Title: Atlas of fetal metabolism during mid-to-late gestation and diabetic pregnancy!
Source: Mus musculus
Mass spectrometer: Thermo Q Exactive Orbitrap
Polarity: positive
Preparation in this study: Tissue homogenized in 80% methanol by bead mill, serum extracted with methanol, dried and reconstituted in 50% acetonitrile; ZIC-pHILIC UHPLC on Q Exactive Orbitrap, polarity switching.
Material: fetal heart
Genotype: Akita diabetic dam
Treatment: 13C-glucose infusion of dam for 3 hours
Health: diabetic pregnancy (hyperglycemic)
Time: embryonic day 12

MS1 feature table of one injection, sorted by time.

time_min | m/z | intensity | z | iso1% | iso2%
10.59 | 473.9741 | 1.6e4 | - | - | -
10.59 | 202.9971 | 1.5e4 | - | - | -
10.59 | 226.0342 | 1.2e4 | - | - | -
10.59 | 144.9343 | 8.5e3 | - | - | -
10.59 | 297.8970 | 6.9e3 | - | - | -
10.59 | 198.9431 | 6.7e3 | - | - | -
10.59 | 272.2581 | 4.7e3 | - | - | -
10.64 | 183.9650 | 4.2e4 | - | - | -
10.64 | 244.0232 | 2.8e4 | - | - | -
10.64 | 160.1079 | 2.8e4 | - | - | -
10.64 | 284.8692 | 1.3e4 | - | - | -
10.64 | 353.2063 | 6.3e3 | - | - | -
10.70 | 164.9204 | 6.4e4 | - | - | -
10.70 | 224.9785 | 2.5e4 | - | - | -
10.70 | 240.9565 | 1.7e4 | - | - | -
10.70 | 204.9127 | 1.7e4 | - | - | -
10.70 | 223.9446 | 1.6e4 | - | - | -
10.70 | 265.1113 | 1.4e4 | - | - | -
10.70 | 239.9221 | 1.3e4 | - | - | -
10.70 | 356.0745 | 1.1e4 | - | - | -
10.70 | 180.8943 | 1.1e4 | - | - | -
10.70 | 775.2098 | 7.2e3 | - | - | -
10.70 | 616.1745 | 6.1e3 | - | - | -
10.70 | 331.0016 | 5.9e3 | - | - | -
10.70 | 187.1328 | 5.7e3 | - | - | -
10.76 | 262.8964 | 1.2e4 | - | - | -
10.76 | 460.1010 | 9.2e3 | - | - | -
10.76 | 157.0355 | 9.1e3 | - | - | -
10.76 | 205.1295 | 8.9e3 | - | - | -
10.76 | 76.0763 | 8.6e3 | - | - | -
10.76 | 104.0824 | 7.9e3 | - | - | -
10.76 | 144.1130 | 6.9e3 | - | - | -
10.76 | 376.0057 | 6.8e3 | - | - | -
10.76 | 80.0500 | 6.1e3 | - | - | -
10.76 | 94.0656 | 5.8e3 | - | - | -
10.81 | 606.0833 | 3.6e4 | 1 | 35 | 26
10.81 | 368.0404 | 1.8e4 | - | - | -
10.81 | 628.0655 | 9.8e3 | - | - | -
10.81 | 390.0221 | 9.5e3 | - | - | -
10.81 | 274.1755 | 8.5e3 | - | - | -
10.81 | 277.0944 | 7.1e3 | - | - | -
10.81 | 170.1287 | 6.5e3 | - | - | -
10.88 | 356.0573 | 2.6e4 | - | - | -
10.88 | 212.1145 | 2.5e4 | - | - | -
10.88 | 378.0390 | 8.5e3 | - | - | -
10.88 | 193.0017 | 7.3e3 | - | - | -
10.88 | 215.0158 | 6.8e3 | - | - | -
10.93 | 250.0506 | 1.8e5 | 1 | 7 | 8
10.93 | 142.9480 | 9.3e4 | - | - | -
10.93 | 193.0947 | 7.9e4 | 1 | 10 | -
10.93 | 212.0126 | 5.0e4 | - | - | -
10.93 | 298.1868 | 4.9e4 | 1 | 16 | -
10.93 | 209.0687 | 4.5e4 | - | - | -
10.93 | 399.1438 | 2.8e4 | 1 | 27 | -
10.93 | 445.1642 | 2.2e4 | - | - | -
10.93 | 405.1986 | 1.0e4 | - | - | -
10.93 | 262.9066 | 9.3e3 | - | - | -
10.93 | 126.0526 | 7.8e3 | - | - | -
10.93 | 185.9903 | 7.2e3 | - | - | -
10.93 | 232.1177 | 6.8e3 | - | - | -
10.93 | 139.0753 | 5.3e3 | - | - | -
10.99 | 128.9536 | 8.8e4 | - | - | -
10.99 | 164.9299 | 5.4e4 | - | - | -
10.99 | 212.0644 | 3.7e4 | - | - | -
10.99 | 144.9273 | 3.2e4 | - | - | -
10.99 | 203.9556 | 2.6e4 | - | - | -
10.99 | 354.0352 | 2.6e4 | - | - | -
10.99 | 203.0064 | 2.2e4 | - | - | -
10.99 | 274.0565 | 2.2e4 | - | - | -
10.99 | 217.9497 | 2.0e4 | - | - | -
10.99 | 218.9839 | 2.0e4 | - | - | -
10.99 | 152.0916 | 1.6e4 | - | - | -
10.99 | 296.0508 | 1.4e4 | - | - | -
10.99 | 103.0870 | 1.4e4 | - | - | -
10.99 | 222.9207 | 1.3e4 | - | - | -
10.99 | 186.9116 | 1.2e4 | - | - | -
10.99 | 226.9361 | 1.1e4 | - | - | -
10.99 | 202.0684 | 1.1e4 | - | - | -
10.99 | 242.9991 | 1.0e4 | - | - | -
10.99 | 158.9219 | 8.5e3 | - | - | -
10.99 | 260.0101 | 8.0e3 | - | - | -
10.99 | 206.0551 | 7.6e3 | - | - | -
10.99 | 240.9248 | 6.7e3 | - | - | -
10.99 | 234.1147 | 6.3e3 | - | - | -
10.99 | 369.9999 | 6.1e3 | - | - | -
10.99 | 304.9362 | 6.0e3 | - | - | -
10.99 | 296.9175 | 5.6e3 | - | - | -
10.99 | 272.0326 | 5.4e3 | - | - | -
11.05 | 256.0586 | 5.0e4 | - | - | -
11.05 | 186.9439 | 2.9e4 | - | - | -
11.05 | 120.9724 | 2.6e4 | - | - | -
11.05 | 332.0532 | 1.6e4 | - | - | -
11.05 | 220.9247 | 1.2e4 | - | - | -
11.05 | 234.9178 | 9.0e3 | - | - | -
11.05 | 376.0171 | 8.6e3 | - | - | -
11.05 | 239.9638 | 6.6e3 | - | - | -
11.05 | 161.9987 | 6.0e3 | - | - | -
11.05 | 287.2211 | 4.8e3 | - | - | -
11.05 | 143.0702 | 4.7e3 | - | - | -
11.11 | 191.1389 | 2.3e5 | 1 | 9 | -
